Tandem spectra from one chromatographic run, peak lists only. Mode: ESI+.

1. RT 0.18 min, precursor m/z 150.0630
peakList <- data.frame(mz = c(77.0399, 95.0506, 105.0353, 106.0378),
  intensity = c(287, 251, 1000, 63))

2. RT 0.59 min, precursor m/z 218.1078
peakList <- data.frame(mz = c(98.0232, 105.0340, 124.0761, 131.0032, 136.9250, 149.0129, 179.0023, 197.0109, 215.0236, 218.1098),
  intensity = c(295, 364, 447, 447, 280, 327, 440, 967, 1000, 684))

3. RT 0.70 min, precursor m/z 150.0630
peakList <- data.frame(mz = c(77.0403, 95.0495, 105.0350, 106.0355),
  intensity = c(203, 234, 1000, 51))

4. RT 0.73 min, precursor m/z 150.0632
peakList <- data.frame(mz = c(77.0398, 95.0489, 105.0352, 106.0376),
  intensity = c(181, 336, 1000, 86))

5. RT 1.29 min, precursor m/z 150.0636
peakList <- data.frame(mz = c(77.0402, 95.0501, 105.0347, 106.0471),
  intensity = c(171, 311, 1000, 49))

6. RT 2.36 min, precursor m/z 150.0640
peakList <- data.frame(mz = c(77.0409, 95.0499, 105.0350, 106.0370),
  intensity = c(281, 491, 1000, 50))

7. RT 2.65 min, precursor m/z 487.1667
peakList <- data.frame(mz = c(209.0798, 301.0742, 302.0772, 303.0714),
  intensity = c(428, 1000, 169, 50))

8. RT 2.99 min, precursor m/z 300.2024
peakList <- data.frame(mz = c(81.0701, 99.0448, 102.0927, 105.0342, 115.0414, 123.1181, 145.0512, 159.0667, 193.1403, 202.1096, 213.0467, 216.1248, 231.0564, 249.0669),
  intensity = c(160, 155, 667, 157, 123, 374, 265, 155, 133, 716, 494, 198, 1000, 788))

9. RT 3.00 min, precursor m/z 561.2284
peakList <- data.frame(mz = c(213.0460, 231.0565, 232.0598, 249.0674, 250.0707, 387.1372, 388.1397, 405.1478),
  intensity = c(94, 434, 42, 901, 72, 1000, 146, 62))

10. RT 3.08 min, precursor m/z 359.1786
peakList <- data.frame(mz = c(105.0350, 163.0775, 181.0541, 199.0663, 200.0713, 215.0628, 217.0775, 218.0801, 233.0715, 235.0878, 236.0909),
  intensity = c(256, 290, 79, 281, 48, 101, 931, 79, 154, 1000, 97))

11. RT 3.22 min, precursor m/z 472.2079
peakList <- data.frame(mz = c(158.0858, 171.0943, 225.1062, 390.2330, 408.2419, 426.2035, 454.1975, 455.2000, 456.1973, 472.2088),
  intensity = c(59, 67, 29, 62, 44, 35, 434, 127, 36, 1000))

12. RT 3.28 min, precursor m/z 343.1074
peakList <- data.frame(mz = c(105.0355, 140.0491, 153.0566, 163.0780, 171.0677, 181.0524, 182.0547, 341.2000),
  intensity = c(250, 107, 82, 228, 40, 1000, 81, 41))

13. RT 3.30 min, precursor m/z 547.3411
peakList <- data.frame(mz = c(87.0467, 89.0616, 131.0723, 133.0880, 134.0899, 177.1146, 178.1202, 221.1405, 233.0815, 267.1609, 285.1334, 307.1544, 337.1102, 338.1140),
  intensity = c(104, 980, 76, 1000, 73, 283, 55, 46, 94, 54, 83, 96, 755, 124))

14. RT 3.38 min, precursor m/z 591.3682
peakList <- data.frame(mz = c(87.0454, 89.0624, 117.0927, 133.0880, 134.0914, 175.0990, 177.1155, 267.1624, 275.0923),
  intensity = c(77, 709, 41, 1000, 71, 58, 322, 68, 72))

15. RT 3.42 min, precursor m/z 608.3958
peakList <- data.frame(mz = c(89.0624, 103.0409, 133.0879, 177.1135, 267.1606, 268.1651, 291.1243, 319.1128, 365.1418),
  intensity = c(95, 70, 84, 52, 1000, 126, 54, 63, 135))

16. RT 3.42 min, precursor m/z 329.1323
peakList <- data.frame(mz = c(105.0359, 137.0620, 149.0618, 154.1250, 158.1186, 172.1373, 185.0525, 189.0429, 203.0623, 215.0612, 229.0769, 247.0910, 283.1235, 301.1378),
  intensity = c(251, 161, 1000, 107, 86, 111, 117, 82, 252, 81, 100, 222, 156, 330))

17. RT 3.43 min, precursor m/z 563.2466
peakList <- data.frame(mz = c(245.0736, 247.0984, 263.0848, 267.1604, 301.1008, 319.1109, 320.1150, 337.1128, 563.2413),
  intensity = c(113, 181, 264, 55, 354, 1000, 111, 90, 59))

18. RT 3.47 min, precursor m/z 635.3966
peakList <- data.frame(mz = c(89.0620, 90.0667, 133.0882, 177.1159, 221.1428, 291.1227, 307.1582, 321.1352, 323.1516, 337.1101, 351.1863, 353.1999, 365.1403, 367.2108),
  intensity = c(723, 93, 1000, 355, 77, 146, 167, 279, 168, 284, 102, 222, 115, 68))

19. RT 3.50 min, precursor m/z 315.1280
peakList <- data.frame(mz = c(105.0356, 149.0623, 150.0665, 227.0631, 245.0744, 263.0852),
  intensity = c(399, 1000, 61, 96, 195, 189))

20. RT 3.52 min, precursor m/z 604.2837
peakList <- data.frame(mz = c(227.0631, 245.0740, 263.0847, 264.0885, 281.0953, 415.1713, 416.1749, 417.1748, 433.1818),
  intensity = c(56, 241, 576, 62, 42, 1000, 204, 40, 53))

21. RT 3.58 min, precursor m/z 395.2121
peakList <- data.frame(mz = c(151.0408, 178.0648, 233.1220, 263.0875, 268.0989, 376.2182, 393.1944, 395.2098),
  intensity = c(98, 66, 53, 105, 66, 80, 140, 1000))

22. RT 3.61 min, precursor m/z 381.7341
peakList <- data.frame(mz = c(89.0618, 105.0345, 107.0492, 133.0884, 144.0837, 177.1122, 181.0410, 207.0530, 233.0777, 240.1180, 251.0853, 277.0984, 359.1889, 379.1823),
  intensity = c(1000, 382, 377, 795, 401, 353, 358, 348, 465, 358, 790, 720, 501, 363))

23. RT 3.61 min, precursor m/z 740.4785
peakList <- data.frame(mz = c(89.0620, 107.0502, 133.0883, 175.0929, 177.1154, 178.1211, 221.1425, 265.1654, 268.1005, 498.7068, 501.2217, 723.4506, 724.4567, 740.4736),
  intensity = c(650, 105, 1000, 97, 665, 84, 167, 119, 142, 79, 221, 234, 76, 250))

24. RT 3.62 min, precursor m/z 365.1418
peakList <- data.frame(mz = c(105.0363, 149.0616, 167.0718, 233.0957, 234.1058, 247.1134, 257.1090, 283.0898, 317.1900, 319.1075, 345.1879, 346.1908, 363.1985, 365.1452),
  intensity = c(67, 49, 69, 176, 51, 50, 56, 62, 51, 50, 320, 143, 1000, 335))

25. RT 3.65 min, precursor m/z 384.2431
peakList <- data.frame(mz = c(58.0447, 73.0307, 80.0573, 87.0463, 89.0618, 102.0704, 105.0366, 133.0889, 149.0613, 158.1210, 167.0731, 177.1159, 215.0254, 365.2517),
  intensity = c(88, 265, 173, 86, 1000, 303, 103, 400, 105, 111, 64, 179, 76, 84))

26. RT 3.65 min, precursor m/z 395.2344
peakList <- data.frame(mz = c(73.0318, 80.0564, 87.0465, 89.0622, 90.0643, 102.0691, 124.0842, 131.0720, 133.0885, 149.0630, 177.1147, 221.1414, 393.1943, 393.2406),
  intensity = c(185, 59, 106, 1000, 76, 148, 122, 58, 824, 68, 373, 60, 142, 68))

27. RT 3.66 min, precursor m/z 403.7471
peakList <- data.frame(mz = c(89.0622, 133.0889, 149.0625, 166.0959, 174.0752, 177.1144, 196.0881, 207.0583, 218.1029, 233.0748, 251.0844, 277.1019, 321.1254, 381.2038),
  intensity = c(985, 1000, 226, 214, 262, 632, 313, 332, 315, 292, 466, 556, 288, 664))

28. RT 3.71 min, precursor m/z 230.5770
peakList <- data.frame(mz = c(77.0413, 95.0520, 105.0367, 106.0397, 149.0631, 150.0668, 160.9948, 163.0312, 179.0061, 197.0168, 198.0208, 215.0276, 216.0311),
  intensity = c(78, 143, 1000, 94, 509, 84, 116, 57, 267, 513, 44, 765, 63))

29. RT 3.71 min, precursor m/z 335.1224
peakList <- data.frame(mz = c(105.0365, 145.0207, 149.0632, 160.9951, 163.0318, 179.0057, 181.0428, 197.0167, 207.0585, 215.0277, 225.0695, 230.0756, 267.0605, 285.0713),
  intensity = c(877, 83, 197, 94, 202, 209, 159, 381, 154, 637, 102, 1000, 349, 551))

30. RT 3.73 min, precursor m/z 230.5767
peakList <- data.frame(mz = c(77.0417, 95.0524, 105.0368, 106.0396, 149.0629, 150.0667, 160.9949, 179.0049, 197.0165, 198.0210, 215.0271, 216.0306),
  intensity = c(72, 131, 1000, 96, 425, 64, 107, 246, 550, 48, 820, 66))

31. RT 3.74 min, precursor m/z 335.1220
peakList <- data.frame(mz = c(105.0359, 149.0636, 160.9949, 163.0312, 179.0062, 181.0414, 197.0160, 207.0574, 215.0269, 225.0688, 230.0758, 249.0488, 267.0613, 285.0702),
  intensity = c(1000, 369, 123, 148, 219, 169, 431, 123, 888, 111, 879, 82, 261, 573))

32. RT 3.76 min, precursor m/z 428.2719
peakList <- data.frame(mz = c(73.0314, 80.0580, 89.0626, 102.0702, 105.0364, 111.0748, 124.0838, 133.0894, 149.0625, 177.1142, 229.0525, 233.0844, 247.0903, 425.2653),
  intensity = c(348, 216, 1000, 218, 195, 97, 159, 844, 110, 134, 97, 279, 98, 109))

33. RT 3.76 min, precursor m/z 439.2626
peakList <- data.frame(mz = c(89.0617, 133.0892, 177.1166, 233.0834, 239.0059, 283.0316, 437.2614),
  intensity = c(183, 200, 68, 1000, 41, 92, 64))

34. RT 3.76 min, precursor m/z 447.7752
peakList <- data.frame(mz = c(89.0620, 102.0708, 133.0884, 144.0804, 166.0930, 177.1151, 196.0875, 233.0823, 234.0856, 235.0881, 240.1145, 251.0869, 277.0984, 425.2369),
  intensity = c(856, 205, 1000, 381, 230, 734, 207, 922, 430, 565, 182, 182, 221, 217))

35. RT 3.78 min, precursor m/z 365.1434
peakList <- data.frame(mz = c(123.0851, 149.0635, 153.0961, 197.0170, 207.1063, 215.0278, 247.0919, 251.1289, 285.0699, 301.1002, 303.1644, 349.2073, 363.1862, 365.1476),
  intensity = c(204, 359, 255, 339, 192, 447, 267, 275, 204, 645, 255, 1000, 400, 925))

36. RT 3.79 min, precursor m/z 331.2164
peakList <- data.frame(mz = c(105.0359, 149.0626, 150.0645, 301.1024, 329.1964, 331.2155),
  intensity = c(318, 898, 108, 59, 41, 1000))

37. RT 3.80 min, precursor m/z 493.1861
peakList <- data.frame(mz = c(215.0272, 251.1640, 257.1120, 267.0602, 267.1266, 283.0891, 283.1594, 285.0690, 301.1019, 302.1059, 303.0382, 319.1115, 320.1157),
  intensity = c(65, 66, 42, 63, 114, 117, 59, 101, 1000, 108, 44, 216, 50))

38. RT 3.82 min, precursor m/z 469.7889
peakList <- data.frame(mz = c(87.0431, 89.0621, 133.0884, 144.0811, 149.0619, 177.1152, 196.0887, 233.0817, 251.0854, 261.1138, 262.1146, 262.1316, 447.2443, 467.2723),
  intensity = c(117, 796, 614, 325, 134, 309, 122, 385, 184, 1000, 161, 147, 147, 561))

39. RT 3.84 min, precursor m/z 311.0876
peakList <- data.frame(mz = c(92.0521, 108.0470, 154.0650, 155.0723, 156.0146, 156.0804, 157.0823, 173.0622, 218.0272, 230.0847, 245.1079, 311.0873),
  intensity = c(188, 301, 95, 87, 426, 1000, 83, 71, 75, 41, 136, 228))

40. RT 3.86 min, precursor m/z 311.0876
peakList <- data.frame(mz = c(92.0521, 108.0471, 141.0564, 154.0647, 155.0720, 156.0150, 156.0804, 157.0829, 173.0621, 218.0274, 230.0845, 245.1085, 311.0877),
  intensity = c(235, 386, 41, 106, 78, 391, 1000, 69, 73, 69, 46, 113, 158))

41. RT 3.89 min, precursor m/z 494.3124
peakList <- data.frame(mz = c(73.0318, 80.0577, 87.0468, 89.0620, 102.0700, 124.0843, 133.0886, 149.0618, 177.1161, 197.0189, 215.0272, 267.0616, 285.0724, 303.0367),
  intensity = c(131, 195, 114, 751, 324, 190, 1000, 107, 237, 106, 218, 167, 359, 200))

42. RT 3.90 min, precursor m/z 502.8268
peakList <- data.frame(mz = c(73.0326, 89.0624, 102.0700, 124.0842, 133.0888, 144.0787, 155.1019, 177.1160, 215.0290, 221.1426, 267.0593, 277.1077, 285.0725, 501.2641),
  intensity = c(91, 765, 215, 179, 1000, 156, 96, 479, 111, 154, 89, 83, 146, 116))

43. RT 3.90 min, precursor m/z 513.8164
peakList <- data.frame(mz = c(89.0623, 102.0705, 109.1036, 124.0836, 133.0890, 135.1200, 144.0810, 166.0956, 175.1527, 177.1164, 211.1743, 233.0820, 277.1032, 303.1279),
  intensity = c(720, 174, 102, 93, 1000, 142, 261, 190, 168, 478, 163, 96, 166, 126))

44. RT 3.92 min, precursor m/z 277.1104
peakList <- data.frame(mz = c(98.9774, 105.0374, 105.0709, 107.0516, 137.0986, 149.0219, 175.1499, 181.0417, 193.1626, 197.0167, 201.0488, 215.0275, 257.0744, 277.1115),
  intensity = c(137, 111, 51, 112, 118, 57, 61, 55, 66, 52, 51, 104, 62, 1000))

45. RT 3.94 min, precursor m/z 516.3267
peakList <- data.frame(mz = c(80.0582, 87.0471, 89.0629, 102.0710, 124.0840, 133.0899, 146.0975, 177.1169, 193.1630, 233.0850, 277.1084, 291.0918, 305.1418, 306.1507),
  intensity = c(136, 154, 1000, 222, 205, 561, 108, 252, 127, 213, 105, 149, 843, 126))

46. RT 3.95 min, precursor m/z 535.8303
peakList <- data.frame(mz = c(87.0473, 89.0618, 105.0364, 133.0895, 134.0929, 144.0797, 166.0939, 177.1154, 215.0273, 233.0852, 277.1068, 347.1772, 533.3042, 534.3065),
  intensity = c(110, 689, 107, 1000, 107, 332, 191, 592, 113, 103, 156, 127, 328, 133))

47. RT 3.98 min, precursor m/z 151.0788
peakList <- data.frame(mz = c(77.0419, 95.0523, 105.0379, 105.0714, 106.0418, 123.0851, 149.0633),
  intensity = c(309, 406, 1000, 44, 188, 86, 132))

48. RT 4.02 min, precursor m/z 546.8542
peakList <- data.frame(mz = c(133.0886, 233.0841, 335.1936, 337.1125, 338.1160),
  intensity = c(60, 159, 44, 1000, 218))

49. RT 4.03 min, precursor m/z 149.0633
peakList <- data.frame(mz = c(77.0421, 95.0514, 103.0559, 105.0376, 106.0444, 149.0632),
  intensity = c(317, 438, 69, 1000, 81, 216))

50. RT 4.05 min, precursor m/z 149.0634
peakList <- data.frame(mz = c(77.0410, 95.0520, 105.0380, 106.0395, 149.0635),
  intensity = c(260, 327, 1000, 107, 196))

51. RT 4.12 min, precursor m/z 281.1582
peakList <- data.frame(mz = c(105.0375, 107.0521, 152.1341, 165.1423, 183.0834, 197.0630, 211.0808, 212.0856, 215.0272, 235.2234, 263.2180, 264.2210),
  intensity = c(83, 50, 126, 46, 48, 78, 151, 49, 64, 147, 1000, 159))

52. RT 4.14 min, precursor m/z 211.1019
peakList <- data.frame(mz = c(77.0412, 95.0526, 105.0362, 106.0395, 149.0631),
  intensity = c(41, 113, 1000, 73, 499))

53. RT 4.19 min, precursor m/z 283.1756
peakList <- data.frame(mz = c(81.0741, 105.0368, 107.0524, 108.0545, 123.0863, 133.0658, 145.1043, 147.0454, 147.0847, 149.0666, 161.0969, 197.0188, 215.0250, 281.1784),
  intensity = c(77, 122, 1000, 53, 42, 79, 45, 105, 163, 58, 43, 114, 117, 40))

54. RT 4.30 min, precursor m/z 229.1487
peakList <- data.frame(mz = c(77.0425, 91.0573, 93.0714, 95.0516, 97.0688, 105.0361, 106.0414, 119.0891, 147.1188, 149.0632, 150.0627, 157.1054, 197.0158, 215.0259),
  intensity = c(99, 81, 59, 172, 57, 1000, 92, 81, 116, 521, 59, 82, 122, 98))

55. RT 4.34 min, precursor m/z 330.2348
peakList <- data.frame(mz = c(97.0664, 105.0357, 125.0624, 127.1143, 149.0633, 150.0660, 163.1149, 181.1273, 191.1118, 197.1202, 209.1215, 210.1271, 277.1878, 295.1978),
  intensity = c(49, 252, 270, 122, 1000, 94, 104, 73, 125, 46, 633, 97, 83, 78))

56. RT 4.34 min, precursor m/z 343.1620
peakList <- data.frame(mz = c(95.0894, 99.0481, 105.0363, 106.0386, 107.0897, 123.0812, 125.0987, 137.0982, 149.0618, 149.0992, 151.1177, 153.0938, 163.0786, 164.0816),
  intensity = c(60, 61, 1000, 122, 108, 104, 71, 73, 62, 146, 63, 73, 889, 129))

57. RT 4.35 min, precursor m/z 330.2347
peakList <- data.frame(mz = c(105.0359, 125.0621, 127.1145, 149.0634, 150.0646, 163.1142, 209.1221, 210.1242),
  intensity = c(302, 113, 47, 1000, 61, 86, 223, 42))

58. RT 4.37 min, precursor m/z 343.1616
peakList <- data.frame(mz = c(95.0523, 105.0364, 107.0862, 109.1038, 125.0967, 127.1150, 131.0901, 149.0988, 163.0792, 164.0814, 215.0290, 255.0938, 273.1060, 291.1176),
  intensity = c(78, 1000, 68, 86, 150, 94, 82, 156, 905, 92, 65, 85, 122, 196))

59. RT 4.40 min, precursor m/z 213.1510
peakList <- data.frame(mz = c(95.0517, 105.0360, 105.0713, 106.0418, 149.0624, 150.0665),
  intensity = c(124, 1000, 45, 76, 478, 61))

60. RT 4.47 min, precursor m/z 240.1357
peakList <- data.frame(mz = c(105.0359, 106.0395, 163.0784, 215.0305),
  intensity = c(1000, 112, 246, 51))

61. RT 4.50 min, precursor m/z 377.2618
peakList <- data.frame(mz = c(105.0365, 123.0816, 149.0653, 163.0799, 197.0159, 209.0797, 215.0258, 253.9936, 258.1047, 259.1017, 285.0686, 295.0926, 313.1019, 375.2351),
  intensity = c(303, 44, 109, 88, 115, 46, 210, 47, 1000, 45, 45, 156, 284, 52))

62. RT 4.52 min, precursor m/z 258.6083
peakList <- data.frame(mz = c(95.0513, 105.0362, 106.0394, 160.9946, 163.0789, 164.0820, 179.0054, 197.0163, 211.0325, 215.0269, 216.0309, 233.0383),
  intensity = c(52, 1000, 99, 99, 356, 41, 192, 388, 40, 576, 44, 40))

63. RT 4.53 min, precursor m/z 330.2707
peakList <- data.frame(mz = c(95.0517, 105.0357, 123.1195, 149.0631, 149.0988, 150.9879, 156.1786, 158.1581, 159.1596, 168.9966, 209.0317, 243.0649, 253.0210, 311.0633),
  intensity = c(85, 575, 90, 1000, 100, 108, 76, 438, 93, 74, 185, 90, 176, 65))

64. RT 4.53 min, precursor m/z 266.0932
peakList <- data.frame(mz = c(95.0526, 105.0367, 106.0407, 130.9822, 148.9924, 150.9873, 163.0794, 168.9979, 191.0191, 200.9872, 209.0303, 212.9895, 235.0117, 253.0201),
  intensity = c(70, 1000, 71, 90, 193, 751, 151, 330, 128, 77, 366, 196, 86, 222))

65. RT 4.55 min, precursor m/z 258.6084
peakList <- data.frame(mz = c(95.0517, 105.0361, 106.0395, 160.9949, 163.0783, 164.0825, 179.0053, 197.0164, 211.0314, 215.0274, 216.0307, 233.0370),
  intensity = c(70, 1000, 112, 104, 343, 58, 257, 500, 47, 798, 52, 50))

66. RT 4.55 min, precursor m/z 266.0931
peakList <- data.frame(mz = c(95.0530, 105.0365, 106.0388, 130.9818, 148.9918, 150.9874, 151.9892, 163.0806, 168.9978, 191.0194, 209.0306, 212.9887, 231.0015, 253.0208),
  intensity = c(127, 1000, 121, 97, 138, 726, 96, 100, 421, 134, 277, 199, 82, 216))

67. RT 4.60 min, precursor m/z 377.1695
peakList <- data.frame(mz = c(105.0360, 145.0728, 160.9947, 179.0052, 191.0626, 197.0162, 197.0872, 206.0919, 209.0722, 215.0268, 258.1068, 277.0805, 295.0911, 313.1022),
  intensity = c(191, 67, 91, 204, 108, 351, 199, 106, 114, 607, 1000, 85, 447, 284))

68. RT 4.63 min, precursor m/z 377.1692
peakList <- data.frame(mz = c(105.0360, 145.0734, 160.9940, 179.0050, 191.0626, 197.0160, 197.0872, 206.0927, 209.0721, 215.0267, 258.1064, 277.0811, 295.0907, 313.1013),
  intensity = c(269, 100, 97, 225, 125, 463, 236, 141, 111, 836, 1000, 105, 587, 336))

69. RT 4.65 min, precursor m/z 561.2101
peakList <- data.frame(mz = c(179.0040, 197.0140, 215.0259, 261.1162, 295.0916, 296.0974, 313.1028, 314.1050, 321.1733, 323.0857, 323.1902, 324.0923, 341.0967, 342.1005),
  intensity = c(154, 284, 561, 387, 541, 95, 645, 132, 146, 1000, 128, 177, 810, 160))

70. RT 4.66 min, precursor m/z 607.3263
peakList <- data.frame(mz = c(247.0881, 261.1130, 269.1108, 287.1200, 351.1909, 365.1391, 366.1443, 367.1445, 367.2120, 369.2011, 370.2046, 387.2119, 388.2164, 607.3275),
  intensity = c(63, 80, 63, 58, 69, 82, 91, 44, 44, 352, 88, 1000, 226, 67))

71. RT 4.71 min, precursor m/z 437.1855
peakList <- data.frame(mz = c(117.0718, 131.0854, 149.0620, 157.1031, 257.1172, 291.1965, 317.1403, 377.1628, 378.1637, 417.2761, 434.2720, 435.2497, 435.2784, 437.1869),
  intensity = c(119, 71, 86, 80, 88, 63, 140, 519, 143, 65, 81, 513, 1000, 619))

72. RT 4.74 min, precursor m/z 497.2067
peakList <- data.frame(mz = c(117.0722, 175.1149, 261.1134, 262.1163, 317.1404, 377.1624, 437.1846, 438.1879, 497.2074),
  intensity = c(74, 61, 1000, 116, 76, 114, 152, 44, 211))

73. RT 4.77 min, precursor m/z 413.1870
peakList <- data.frame(mz = c(105.0359, 113.0628, 117.0693, 149.0621, 150.0659, 175.1149, 193.0876, 235.1326),
  intensity = c(181, 43, 42, 1000, 75, 113, 45, 42))

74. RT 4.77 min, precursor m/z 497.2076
peakList <- data.frame(mz = c(117.0716, 133.1041, 157.1040, 175.1148, 259.0977, 260.1003, 261.1136, 262.1182, 317.1395, 377.1623, 378.1659, 437.1855, 438.1891, 497.2056),
  intensity = c(147, 83, 86, 197, 512, 87, 1000, 100, 154, 352, 74, 420, 122, 460))

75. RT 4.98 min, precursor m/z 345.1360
peakList <- data.frame(mz = c(105.0347, 106.0384, 125.0963, 135.0461, 149.0608, 158.1560, 163.0771, 164.0821, 179.0726, 189.1160, 193.1246, 211.1350, 293.2106, 345.1348),
  intensity = c(1000, 85, 66, 299, 213, 115, 581, 92, 333, 66, 103, 121, 76, 376))

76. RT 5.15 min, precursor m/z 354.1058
peakList <- data.frame(mz = c(105.0345, 109.1030, 135.0827, 149.0616, 193.1226, 197.0141, 215.0222, 243.0959, 245.0732, 247.1332, 265.1477, 335.1937, 354.1035),
  intensity = c(501, 315, 247, 468, 181, 454, 464, 217, 188, 188, 283, 219, 1000))

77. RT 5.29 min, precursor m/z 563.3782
peakList <- data.frame(mz = c(125.0953, 189.1148, 215.0238, 227.1276, 233.0793, 245.0708, 261.1135, 323.1870, 353.1987, 371.1718, 447.2688, 561.2812, 561.3464, 563.3779),
  intensity = c(13, 15, 10, 30, 11, 12, 10, 13, 13, 15, 12, 15, 61, 1000))

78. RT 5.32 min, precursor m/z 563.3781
peakList <- data.frame(mz = c(125.0981, 227.1271, 261.1078, 323.1825, 337.1054, 351.1833, 369.2013, 373.2303, 381.2838, 385.3137, 447.2754, 560.3374, 561.3438, 563.3775),
  intensity = c(19, 32, 45, 23, 16, 20, 23, 16, 23, 15, 15, 14, 106, 1000))

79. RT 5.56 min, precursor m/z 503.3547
peakList <- data.frame(mz = c(105.0325, 107.0875, 137.0614, 163.0764, 233.0802, 261.1088, 262.1113, 267.1523, 285.0612, 303.1505, 417.1590, 501.2540, 501.3314, 503.3551),
  intensity = c(51, 53, 36, 32, 38, 98, 60, 48, 32, 43, 43, 72, 105, 1000))

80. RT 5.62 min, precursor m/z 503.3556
peakList <- data.frame(mz = c(105.0329, 107.0872, 149.0613, 163.0759, 179.0048, 189.1312, 233.0737, 261.1103, 262.1162, 417.1525, 501.2483, 501.3365, 503.3551),
  intensity = c(29, 27, 25, 18, 19, 19, 25, 49, 20, 19, 44, 160, 1000))

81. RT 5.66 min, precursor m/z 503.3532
peakList <- data.frame(mz = c(233.0748, 261.1079, 262.1095, 267.1566, 500.1891, 501.1935, 501.2491, 501.3393, 501.3964, 503.3556),
  intensity = c(29, 57, 22, 26, 26, 18, 96, 148, 18, 1000))

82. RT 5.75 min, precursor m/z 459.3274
peakList <- data.frame(mz = c(93.0727, 105.0324, 109.0684, 135.0818, 149.0590, 153.0933, 215.0228, 231.0896, 233.0746, 263.0807, 457.2028, 457.2536, 457.3114, 459.3282),
  intensity = c(27, 74, 35, 27, 37, 26, 34, 28, 59, 27, 39, 35, 265, 1000))

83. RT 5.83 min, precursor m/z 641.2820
peakList <- data.frame(mz = c(227.1267, 228.1289, 245.0687, 263.0792, 295.2264, 301.0967, 324.1410, 337.1031, 415.1627, 453.1778, 454.1828, 471.1889, 472.1893, 641.2828),
  intensity = c(745, 112, 130, 302, 76, 77, 77, 118, 153, 773, 205, 504, 136, 1000))

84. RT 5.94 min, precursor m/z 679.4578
peakList <- data.frame(mz = c(335.2194, 337.1029, 337.2355, 338.1037, 363.1154, 365.1339, 365.2263, 366.1378, 367.1533, 367.2058, 368.2104, 677.3925, 677.4424, 679.4567),
  intensity = c(39, 81, 17, 21, 19, 156, 21, 40, 21, 108, 22, 27, 67, 1000))

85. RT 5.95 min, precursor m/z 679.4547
peakList <- data.frame(mz = c(335.2182, 337.1026, 337.2331, 338.1075, 365.1343, 365.2238, 366.1348, 367.1542, 367.2059, 368.2088, 381.1259, 677.3138, 677.4379, 679.4579),
  intensity = c(46, 99, 22, 20, 212, 25, 60, 19, 160, 23, 25, 22, 70, 1000))

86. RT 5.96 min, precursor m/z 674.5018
peakList <- data.frame(mz = c(117.0922, 133.0854, 175.1316, 189.1107, 197.1896, 227.1257, 335.2135, 337.1052, 365.1333, 365.2274, 369.1727, 415.2259, 469.2451, 593.2526),
  intensity = c(304, 268, 361, 341, 202, 428, 213, 560, 1000, 207, 202, 159, 196, 193))

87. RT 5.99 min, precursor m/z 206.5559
peakList <- data.frame(mz = c(77.0389, 95.0501, 105.0333, 117.0018, 150.9825, 160.9905, 168.9930, 170.9934, 178.9997, 197.0119),
  intensity = c(83, 241, 1000, 44, 285, 57, 120, 53, 283, 306))

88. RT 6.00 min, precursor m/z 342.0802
peakList <- data.frame(mz = c(95.0494, 105.0333, 106.0364, 149.0589, 150.0627, 150.9829, 168.9929, 194.9738, 195.0091, 212.9829, 230.9943, 238.9982, 265.0113, 283.0242),
  intensity = c(77, 1000, 74, 693, 76, 207, 87, 41, 110, 183, 74, 217, 56, 228))

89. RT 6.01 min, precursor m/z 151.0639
peakList <- data.frame(mz = c(77.0394, 95.0491, 96.0523, 105.0347, 106.0378, 149.0589),
  intensity = c(253, 331, 40, 1000, 143, 170))

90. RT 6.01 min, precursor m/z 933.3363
peakList <- data.frame(mz = c(469.0446, 619.2215, 620.2246, 621.2235, 637.2319),
  intensity = c(81, 1000, 352, 107, 114))

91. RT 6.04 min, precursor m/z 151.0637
peakList <- data.frame(mz = c(77.0392, 95.0490, 96.0522, 105.0349, 106.0380, 149.0586),
  intensity = c(269, 412, 53, 1000, 159, 153))

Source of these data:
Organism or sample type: Homo sapiens
MS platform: maXis
Preparation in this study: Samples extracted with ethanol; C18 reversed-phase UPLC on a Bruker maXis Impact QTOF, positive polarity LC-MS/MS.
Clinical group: healthy late preterm infant
Material: oral cavity swab
Method: C18 RP-UPLC maXis Impact positive mode
MassIVE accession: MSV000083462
